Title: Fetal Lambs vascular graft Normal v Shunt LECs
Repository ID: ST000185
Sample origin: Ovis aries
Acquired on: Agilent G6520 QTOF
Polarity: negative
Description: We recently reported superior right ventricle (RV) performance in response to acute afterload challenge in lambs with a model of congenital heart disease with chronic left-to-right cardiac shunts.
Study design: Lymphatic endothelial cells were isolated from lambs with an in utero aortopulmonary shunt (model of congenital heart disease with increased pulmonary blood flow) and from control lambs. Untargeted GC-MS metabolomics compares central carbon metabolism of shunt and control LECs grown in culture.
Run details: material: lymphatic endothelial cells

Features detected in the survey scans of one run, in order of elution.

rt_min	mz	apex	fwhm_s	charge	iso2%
6.66	293.191	1.2e3	8	-	-
6.66	116.071	1.0e3	12	-	-
6.66	426.834	8.9e2	34	-	-
6.66	352.855	8.4e2	13	-	-
6.66	236.003	8.0e2	17	-	-
6.67	436.863	1.1e3	7	-	-
6.67	486.945	8.1e2	8	-	-
6.69	194.888	1.5e3	7	-	-
6.69	203.020	1.5e3	8	-	-
6.69	186.968	1.1e3	9	-	-
6.69	220.923	9.5e2	5	-	-
6.69	484.938	8.4e2	8	-	-
6.71	445.198	1.2e3	11	-	-
6.72	201.113	1.5e3	8	-	-
6.72	434.878	1.2e3	17	-	-
6.74	187.008	1.6e3	38	-	-
6.74	208.069	1.2e3	24	-	-
6.74	116.073	1.2e3	12	-	-
6.74	235.182	9.9e2	6	-	-
6.76	984.992	1.1e3	6	-	-
6.77	188.940	1.6e3	58	-	-
6.77	177.041	1.2e3	73	-	-
6.77	220.925	1.0e3	12	-	-
6.77	134.875	9.3e2	58	-	-
6.77	176.988	8.9e2	9	-	-
6.77	222.028	8.7e2	19	-	-
6.79	406.863	8.7e2	11	-	-
6.81	330.978	9.0e2	22	-	-
6.86	129.092	1.3e3	25	-	-
6.86	412.838	1.2e3	29	-	-
6.87	436.858	1.3e3	13	-	-
6.87	365.016	9.3e2	27	-	-
6.89	158.127	9.8e2	45	-	-
6.89	484.944	9.1e2	6	-	-
6.91	201.113	1.3e3	15	-	-
6.91	286.974	1.0e3	43	-	-
6.92	121.032	1.5e3	54	-	-
6.92	440.852	9.6e2	39	-	-
6.92	185.150	8.1e2	14	-	-
6.94	203.002	1.5e3	16	-	-
